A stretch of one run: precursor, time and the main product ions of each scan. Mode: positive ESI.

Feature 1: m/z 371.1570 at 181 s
strong (>30%): 144.0815
medium (5-30%): 354.1450 279.1483 265.1677 209.1042 171.0961 170.1024 166.9974 156.0770 154.0649 145.0863 144.0562 143.0757 132.0743 132.0400 129.0587 109.0700 95.0766

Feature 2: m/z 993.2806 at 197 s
strong (>30%): 302.0728 301.0684
medium (5-30%): 924.7216 856.6089 832.2816 831.2274 690.4713 660.4656 464.1375 463.1152 383.6596 303.0753 301.1400 286.0471 269.9211 248.0336 235.9533 206.2191

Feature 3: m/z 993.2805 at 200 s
strong (>30%): 301.0706
medium (5-30%): 832.2300 831.2388 463.1203 303.0779 302.0715
weak (<5%): 439.0194 330.1856 300.2426 287.0881 278.8454 275.3336 267.7737 258.0569 242.8605 222.0043 172.1072 110.1390

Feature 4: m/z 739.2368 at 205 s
strong (>30%): 382.1155 381.1158
medium (5-30%): 573.0273 453.1479 419.0715 383.1275 363.1127 360.1189 358.9000 355.9499 324.2059 320.1476 319.1151 263.7570 249.1100 224.1298 197.0794 138.8522

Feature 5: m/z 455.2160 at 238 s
strong (>30%): 455.2184 293.1649
medium (5-30%): 453.2025 424.4092 388.7401 357.1898 325.8526 294.1630 275.1516 274.0799 271.1125 265.0934 220.1103 204.8607 185.0986 183.0989 182.0875 144.0773

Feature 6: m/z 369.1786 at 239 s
strong (>30%): 293.1642 223.1228 170.0964
medium (5-30%): 369.1774 295.1841 294.1693 249.1148 235.1192 224.1243 193.0790 193.0237 171.0995 169.0855 168.0820 157.0896 156.0831 155.0743 144.0797

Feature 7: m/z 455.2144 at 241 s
strong (>30%): 455.2166
medium (5-30%): 294.1660 293.1640 275.1564 263.1552 182.0826
weak (<5%): 333.0273 295.1740 289.0814 273.1393 257.8492 249.1445 247.1228 219.0889 184.0929 183.0869 160.0815 157.9757

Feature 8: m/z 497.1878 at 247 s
strong (>30%): 335.1380
medium (5-30%): 457.8285 347.2281 336.1375 326.0682 318.1266 317.1240 308.1012 291.1458 277.7629 271.3190 264.0980 263.0829 207.1031 199.2085 197.1044 159.8724 145.0360

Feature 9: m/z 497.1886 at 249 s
strong (>30%): 335.1368
medium (5-30%): 357.9879 337.1416 336.1406 328.3798 320.1367 318.1270 317.1242 299.1263 291.1458 288.9865 263.0819 261.0634 246.9470 238.1135 237.1026 235.0784 183.0788

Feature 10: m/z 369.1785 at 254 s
strong (>30%): 223.1214 144.0813
medium (5-30%): 337.1539 293.1679 224.1254 221.1072 209.9050 208.0984 207.0920 206.0827 193.0894 181.0912 170.0959 167.0735 155.0762 145.0842 132.9564 120.1597

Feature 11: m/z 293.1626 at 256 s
strong (>30%): 293.1640 182.0825
medium (5-30%): 275.1515 263.1509 251.1526 249.1344 247.1234 236.1290 234.1177 222.1148 221.1043 219.0898 207.0884 184.0944 183.0876 181.0763 154.0669 144.0792

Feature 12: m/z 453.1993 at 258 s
strong (>30%): 453.1960 220.0942 219.0914
medium (5-30%): 291.1461 273.9283 273.1371 264.8892 233.1031 221.1016 218.0868 182.0782 161.0827 147.0902 126.0266
weak (<5%): 263.1461 261.1353 198.0611 123.1254

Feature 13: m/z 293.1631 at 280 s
strong (>30%): 293.1645 251.1563 247.1226 221.1082 219.0900
medium (5-30%): 249.1387 235.1227 234.1153 232.1029 223.1193 220.0935 207.0871 206.0853 204.0785 183.0907 180.0846 168.0744 128.0598

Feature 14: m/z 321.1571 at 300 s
strong (>30%): 262.1393 261.1375 246.1183
medium (5-30%): 286.1211 263.1237 260.1268 259.1174 253.1217 245.1026 236.1305 223.1534 221.1129 205.0859 186.7733 177.0519 145.0320 144.0792 134.0420

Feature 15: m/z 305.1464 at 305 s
strong (>30%): 144.0805
medium (5-30%): 305.1477 278.1539 275.1615 273.1458 271.1236 269.1106 256.1100 249.1388 236.1139 185.1081 171.0950 170.0946 143.0795 137.0799 130.0669 117.0686
weak (<5%): 142.0101

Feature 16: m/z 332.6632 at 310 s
strong (>30%): 144.0813
medium (5-30%): 326.1404 325.1670 323.6577 323.1531 314.1361 300.0979 287.1489 273.9549 247.1598 244.1278 238.0921 223.1256 222.1064 194.0844 163.1329 156.0802 117.0560

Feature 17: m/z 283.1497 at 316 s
strong (>30%): 144.0819
medium (5-30%): 275.1388 271.1209 267.1911 248.1464 222.1081 219.8477 218.1129 211.1210 208.1414 155.0574 145.0878 143.0721 139.1337 131.0768 130.0606 115.0550 107.0858

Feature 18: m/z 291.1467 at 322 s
strong (>30%): 291.1487 237.1023 183.0888 182.0832 144.0817
medium (5-30%): 259.1168 247.1251 238.1040 234.1169 233.1087 221.1072 220.0957 219.0955 209.1057 181.0751 169.0812 155.0683 154.0650

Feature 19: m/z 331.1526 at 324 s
strong (>30%): 331.1566 144.0800
medium (5-30%): 329.2166 329.1440 327.2370 322.1408 321.1271 319.1542 316.0850 303.2570 300.1456 296.1351 235.1234 219.1043 180.9385 161.0750 145.0834 132.0865

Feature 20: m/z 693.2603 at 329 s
strong (>30%): 177.0529
medium (5-30%): 676.2592 660.2906 515.2035 370.0514 330.1378 321.0992 308.1221 302.1173 274.1159 273.1216 216.0745 205.7589 178.0573 159.0479 152.0360 145.0257 119.0474

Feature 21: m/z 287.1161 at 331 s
strong (>30%): 287.1159 285.0969 272.0925
medium (5-30%): 274.1102 273.0936 271.0863 270.0862 261.1406 261.1040 260.1004 259.1252 258.1206 245.1000 243.0894 242.0863 241.0870 233.0865 142.0644

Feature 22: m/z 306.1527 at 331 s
strong (>30%): 306.1496 290.1375 267.1369
medium (5-30%): 301.1371 298.1358 296.1523 291.1470 276.1272 270.1203 254.1104 251.0831 227.8906 221.1050 201.9030 184.0989 144.1766 144.0808 143.0752

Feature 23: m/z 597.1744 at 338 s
strong (>30%): 351.1118 207.0654
medium (5-30%): 579.2775 549.2238 543.6175 539.9114 504.7183 410.2441 369.1182 352.1138 273.1318 209.0675 208.0676 176.0459 175.0371 147.0430 119.0432 100.1139

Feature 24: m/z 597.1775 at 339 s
strong (>30%): 207.0641
medium (5-30%): 369.1177 351.0995 211.0602 208.0675 175.0395 151.0406 119.0496
weak (<5%): 370.1238 359.6992 301.1016 199.1213 168.2100 161.0245 153.9069 147.0432 126.1293 110.0533

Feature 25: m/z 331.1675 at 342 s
strong (>30%): 293.1428 144.0809
medium (5-30%): 322.1530 315.6602 314.1591 294.1491 287.1421 285.1288 280.1383 273.1417 267.1357 261.1226 248.1316 223.1207 209.1066 184.1009 170.0935 151.1148

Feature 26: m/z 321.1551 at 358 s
strong (>30%): 144.0810
medium (5-30%): 321.1596 315.1135 313.8186 291.1507 281.1026 240.1048 239.1096 231.1504 221.1075 197.1081 192.0985 183.0910 145.0804 143.0720 117.0712 115.0512 103.8867

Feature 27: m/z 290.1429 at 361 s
strong (>30%): 290.1398 144.0802
medium (5-30%): 288.1207 277.1456 276.1234 273.0853 260.1200 243.0031 221.1125 218.1158 194.1009 183.0814 168.0760 154.0181 145.0895 143.9426 130.1215 117.0602

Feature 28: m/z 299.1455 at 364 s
strong (>30%): 299.1469 144.0804
medium (5-30%): 293.7906 290.1338 289.1368 285.1325 276.1500 248.1324 224.1208 213.9734 196.1026 184.1006 171.0904 167.0712 158.0959 149.8964 133.0875 130.0852

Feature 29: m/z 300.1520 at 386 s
strong (>30%): 156.0853 144.0813
medium (5-30%): 298.1465 265.1490 256.0947 253.1158 227.1527 176.0834 172.1127 158.0985 154.0604 145.0806 143.9978 132.8857 132.0763 128.8331 127.0545 115.0556

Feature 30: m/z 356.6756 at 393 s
strong (>30%): 336.1596 324.6682 322.1484 318.1101 289.0935 265.1320 264.1255 236.1293 222.1070 213.1067 186.1047 184.1000 171.0956 166.0642 154.9805 144.0812 119.0758 107.0940

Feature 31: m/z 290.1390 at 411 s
strong (>30%): 144.0815
medium (5-30%): 290.1413 287.1173 274.1188 268.1286 247.1319 242.1138 223.1269 216.0925 197.1071 170.0915 168.0771 158.9278 158.0994 155.0720 143.0704 137.0895 117.0862

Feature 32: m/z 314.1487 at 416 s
strong (>30%): 144.0811
medium (5-30%): 305.1375 297.1328 292.1585 290.1242 278.1610 278.0647 262.1268 260.9583 251.1147 221.1111 214.9351 188.0674 156.0832 155.0647 145.0847 145.0599 143.0775

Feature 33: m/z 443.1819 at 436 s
strong (>30%): 443.1874
medium (5-30%): 429.1678 428.1637 415.1986 398.1759 363.8981 334.3943 310.1625 310.1276 302.8729 298.1329 275.8656 270.1141 258.1139 185.1076 184.0577 155.0698 117.0667

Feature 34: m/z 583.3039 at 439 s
strong (>30%): 265.1334
medium (5-30%): 583.3029 515.7869 399.2047 371.2029 291.1525 283.8831 273.1350 266.1385 249.1464 209.1045 208.0901 199.0877 183.1676 171.0833 170.0972 155.8688 144.0836

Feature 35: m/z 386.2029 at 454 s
strong (>30%): 145.0852 144.0801
medium (5-30%): 335.1356 303.6770 301.1620 288.1311 285.1490 280.1331 247.1254 235.1119 223.1207 185.1080 170.1103 144.0406 143.9093 143.0723 130.0677 113.0129

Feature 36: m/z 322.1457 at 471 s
strong (>30%): 144.0815
medium (5-30%): 316.1407 315.1097 312.7370 289.1277 278.1146 265.1361 263.1335 254.0851 246.1171 234.1131 221.1124 172.1149 158.1006 155.9557 145.0818 143.0722 142.1833

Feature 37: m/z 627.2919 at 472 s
strong (>30%): 345.1586 251.1167
medium (5-30%): 627.2834 429.1829 347.1653 346.1586 344.1488 327.1552 317.1553 317.1298 315.1484 301.1312 288.1597 285.1420 252.1199 223.1210 222.1198 221.1068

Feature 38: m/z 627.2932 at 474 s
strong (>30%): 345.1573
medium (5-30%): 627.2936 599.2336 525.0814 504.8747 452.5419 359.1863 346.1620 335.1484 327.1516 317.1298 252.1185 251.1164 247.1190 247.0909 234.1071 223.1236 221.1046

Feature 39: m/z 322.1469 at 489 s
strong (>30%): 144.0800
medium (5-30%): 304.1525 299.1261 237.0999 222.9009 222.1142 221.1050 209.1086 145.0869 143.0714 117.0680
weak (<5%): 316.0936 238.1020 236.8102 223.1197 209.9112 198.2239 151.8719

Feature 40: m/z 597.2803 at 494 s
strong (>30%): 199.0876 171.0914
medium (5-30%): 397.1870 386.2252 385.1925 368.1783 355.1776 347.1815 299.1186 237.1483 213.1126 197.1060 172.1125 172.0934 170.0948 156.0744 154.0603 144.0785

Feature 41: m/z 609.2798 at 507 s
strong (>30%): 609.2832 577.2588 329.1624 277.1292 248.1306 247.1217
medium (5-30%): 579.2657 578.2667 549.2528 439.1982 407.1764 396.1294 303.1517 292.1487 263.1561 260.1299 259.1257 249.1381

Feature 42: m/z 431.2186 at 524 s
strong (>30%): 431.2210 272.1176
medium (5-30%): 416.2043 415.1907 306.1064 288.1500 275.2049 275.1587 274.1230 273.1247 269.8951 263.1819 248.0807 235.9136 159.8550 145.0840 144.0824 138.8428

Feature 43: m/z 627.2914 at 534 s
strong (>30%): 627.2940 346.1590 345.1595 327.1481 251.1188
medium (5-30%): 577.2493 507.9745 353.2139 347.1792 344.1507 342.9652 329.1275 328.1534 252.1246 224.1298 223.1226 221.1030 144.0778

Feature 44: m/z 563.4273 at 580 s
strong (>30%): 293.2072
medium (5-30%): 421.1643 381.1959 378.1902 375.4625 358.0897 331.2101 303.1432 295.2121 294.2149 275.1554 271.1292 263.1593 232.9970 229.2752 223.1199 180.0885 170.1026

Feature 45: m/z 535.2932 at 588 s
strong (>30%): 219.1743
medium (5-30%): 454.9247 365.8446 318.1101 317.1281 315.1090 299.1159 283.8464 220.1819 204.1494 203.1458 187.1162 161.0940 157.1013 138.9248 134.1112
weak (<5%): 175.1494 134.0812

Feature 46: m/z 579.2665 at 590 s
strong (>30%): 314.1342 313.1329
medium (5-30%): 579.2706 577.2420 501.9545 434.7638 395.2029 348.2936 324.1306 316.1431 315.1424 301.9073 298.1046 247.1286 211.1298 177.8996 152.9481 149.1007

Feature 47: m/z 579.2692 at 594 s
strong (>30%): 315.1510 313.1329
medium (5-30%): 342.8404 316.1518 314.1381 314.0852 313.2130 303.0188 298.1177 295.9236 291.1429 278.9090 276.1272 269.7940 267.1720 260.1269 242.1047 205.0891

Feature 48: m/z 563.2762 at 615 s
strong (>30%): 563.2764 378.1970
medium (5-30%): 533.2736 505.2325 502.9490 407.1923 390.2031 379.2043 377.1783 367.1804 365.1893 364.1789 363.1727 339.1769 325.1668 189.1663 170.0958 168.0825

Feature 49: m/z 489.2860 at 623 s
strong (>30%): 489.2866
medium (5-30%): 473.2492 472.8900 461.2334 459.2366 445.7886 433.2094 426.7703 405.1960 364.1942 335.0350 283.1180 278.9019 278.0350 230.8902 221.1806 149.0180 144.0907

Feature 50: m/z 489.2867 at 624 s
strong (>30%): 489.2871
medium (5-30%): 473.2545 467.2116 459.2466 432.2178 430.4338 417.1820 404.1931 354.2134 330.9457 269.1076 264.8993 252.9572 242.1416 205.1060 137.1314 129.9672 101.0601

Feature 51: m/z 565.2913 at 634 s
strong (>30%): 565.2928 563.2740
medium (5-30%): 536.2800 535.2740 533.2734 494.2337 385.2084 381.2021 380.2082 379.2069 366.1908 364.1820 352.1898 350.1726 349.1715 249.1395 170.0973 168.0810

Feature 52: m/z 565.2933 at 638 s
strong (>30%): 565.2962
medium (5-30%): 563.2831 537.2587 408.1982 381.1926 380.2162 366.1916 365.1932 364.1755 361.1733 353.2063 351.1897 323.1508 277.1232 197.1063 170.0942 156.0831 144.0819

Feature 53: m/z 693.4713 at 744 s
strong (>30%): 693.4756
medium (5-30%): 676.2001 456.8372 372.1800 371.1631 357.1389 311.2993 310.9307 305.1738 298.9199 292.8976 279.1514 245.0741 173.1245 165.1218 130.9926 127.8768 115.1473

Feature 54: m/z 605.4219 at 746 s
strong (>30%): 605.4223
medium (5-30%): 566.1539 371.1594 117.0904
weak (<5%): 541.8142 516.3707 496.8751 491.9450 444.8943 434.8884 345.2026 311.2748 301.2057 294.2856 260.9008 200.9495 193.0764 162.9373

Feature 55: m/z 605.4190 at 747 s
strong (>30%): 605.4208
medium (5-30%): 603.5881 532.3494 519.8365 460.7125 378.8507 374.3373 372.1686 337.0165 312.2553 301.1436 275.0465 254.8347 230.9328 199.1581 170.1078 139.0681 101.0641

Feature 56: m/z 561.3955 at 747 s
strong (>30%): 561.3950
medium (5-30%): 317.2022 271.9000 169.0426 131.0291 109.9637
weak (<5%): 559.4869 559.2271 539.5974 529.8358 400.9770 391.2090 357.1376 339.0731 297.2396 284.9543 270.2157 220.9292

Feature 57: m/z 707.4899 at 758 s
strong (>30%): 707.4889
medium (5-30%): 705.4219 704.6263 702.2614 686.4595 552.2827 507.1487 435.2945 434.9084 432.1608 329.2268 301.2121 296.9955 285.1856 271.8961 226.9481 210.1445 158.9640

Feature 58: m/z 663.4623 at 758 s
strong (>30%): 663.4626
medium (5-30%): 661.5546 660.9092 439.1983 393.3016 368.0822 237.1069 174.9411 164.8684
weak (<5%): 592.3734 454.8350 424.8806 381.8562 295.2145 284.1983 213.1152 184.8874 144.0787

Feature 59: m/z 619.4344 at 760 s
strong (>30%): 619.4394
medium (5-30%): 226.9395
weak (<5%): 616.5710 596.4359 593.0284 590.3850 567.6419 553.2475 518.2719 506.3699 483.1599 325.2711 268.8595 232.8300 200.9585 158.9579 129.9877 129.8901

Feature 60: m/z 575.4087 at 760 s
strong (>30%): 575.4108
medium (5-30%): 371.1719
weak (<5%): 573.2961 572.3652 565.8414 544.2120 531.3027 472.4100 441.3372 432.2277 395.2662 353.2813 287.3446 221.1215 212.1345 173.0171 140.9568 129.9922

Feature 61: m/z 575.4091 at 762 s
strong (>30%): 575.4118
medium (5-30%): 573.4325 571.4467 528.9611 528.2975 443.6819 390.1625 371.1671 349.0146 301.1781 284.2592 239.9507 200.9485 176.1994 164.9045 129.9922
weak (<5%): 519.4871 158.9654

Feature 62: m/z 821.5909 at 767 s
strong (>30%): 821.5948
medium (5-30%): 753.5303 734.7666 703.9296 552.3018 535.7893 532.1054 497.3095 479.1822 435.2740 404.9119 389.1877 338.9114 335.2682 312.1706 242.9380 226.9514 158.9640

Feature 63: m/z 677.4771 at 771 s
strong (>30%): 677.4768
medium (5-30%): 675.4295 645.2940 602.5405 587.3070 565.4186 514.8914 355.2659 336.9388 317.2545 267.9849 265.9669 226.9449 201.9537 200.9457 200.8605 198.9807 129.9964

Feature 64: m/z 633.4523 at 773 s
strong (>30%): 633.4512 158.9631
medium (5-30%): 606.4901 600.3981 599.8836 599.3798 593.8517 591.3033 581.2425 574.4041 501.1558 424.9791 382.3036 365.1364 362.9247 305.1385 226.9523 183.8982

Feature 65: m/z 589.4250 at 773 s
strong (>30%): 589.4267
medium (5-30%): 587.7465 587.5481 587.0663 584.0995 556.3407 544.4340 498.2594
weak (<5%): 557.3436 482.7917 408.8018 328.8376 282.2622 278.1011 252.8903 239.1247 159.1308 111.0431

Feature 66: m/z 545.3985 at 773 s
strong (>30%): 545.3997
medium (5-30%): 511.3437 479.2951 349.2706 258.7669 229.1995 129.9874 113.1229
weak (<5%): 543.4870 519.2321 507.7764 417.4182 377.2651 366.1830 350.2533 343.2228 337.2351 306.3392

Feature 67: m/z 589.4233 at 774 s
strong (>30%): 589.4274
medium (5-30%): 587.5563 557.8620 484.0820 461.8951 421.1426 336.9313 313.2786 279.2204 268.9631 226.0462 195.0638
weak (<5%): 587.4080 557.2275 554.3746 485.9581 314.0929 218.7713

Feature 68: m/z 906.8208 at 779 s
strong (>30%): 362.9256 226.9509
medium (5-30%): 837.5613 599.0837 498.8785 434.9511 430.9144 426.6559 404.9247 402.1659 333.9582 294.9372 294.7197 228.9595 227.9544 167.0895 158.9622 129.9878

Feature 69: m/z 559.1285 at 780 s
strong (>30%): 559.1323
weak (<5%): 557.4238 557.3804 545.1934 515.3094 502.7051 491.4430 489.3582 452.2300 440.4313 423.2551 359.3647 329.9262 315.7758 287.8617 287.0080 263.1437 224.0529

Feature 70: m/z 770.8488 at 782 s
strong (>30%): 226.9522
medium (5-30%): 745.8808 461.3113 449.1958 430.9590 420.7280 381.2625 363.9344 363.0753 362.9258 287.2472 241.2106 227.9481 221.0982 218.1163 195.0147 158.9650 129.9856

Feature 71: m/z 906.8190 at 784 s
strong (>30%): 430.9146 362.9287 226.9526
medium (5-30%): 763.8529 681.4003 498.9159 461.0193 393.9017 361.6573 311.2884 264.9053 230.9233 229.9625 227.9514 185.1257 159.9662 158.9625 120.0289

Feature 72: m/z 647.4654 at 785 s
strong (>30%): 647.4646
medium (5-30%): 645.4825 644.2427 638.1596 589.2813 557.4815 548.8356 534.3105 525.2947 432.3300 416.0810 369.1939 301.2138 282.2786 265.1740 226.9419 220.9700 129.9828

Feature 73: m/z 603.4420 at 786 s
strong (>30%): 603.4422
medium (5-30%): 601.5320 601.4671 600.4121 574.4512 569.3108 541.8868 537.4112 515.4922 305.2460 297.1152 266.9660 213.0132 198.9947 197.0006 187.0912 179.1064 153.0905

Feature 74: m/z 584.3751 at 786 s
strong (>30%): 584.3773
medium (5-30%): 582.4393 582.3868 582.3397 582.2597 537.2913 525.3905 495.0697 431.1762 427.2877 418.9400 408.4553 403.3068 305.1588 299.3046 281.2763 242.9282 158.9624

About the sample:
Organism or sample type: Psychotria hoffmannseggiana
Mass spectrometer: impact
Preparation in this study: Plant extracts analysed at 10x, 20x or 100x dilution by LC-MS/MS on a Bruker impact QTOF.
Dose: 100x dilution
Material: plant extract
Dataset: Psychotria Plant Extracts
MassIVE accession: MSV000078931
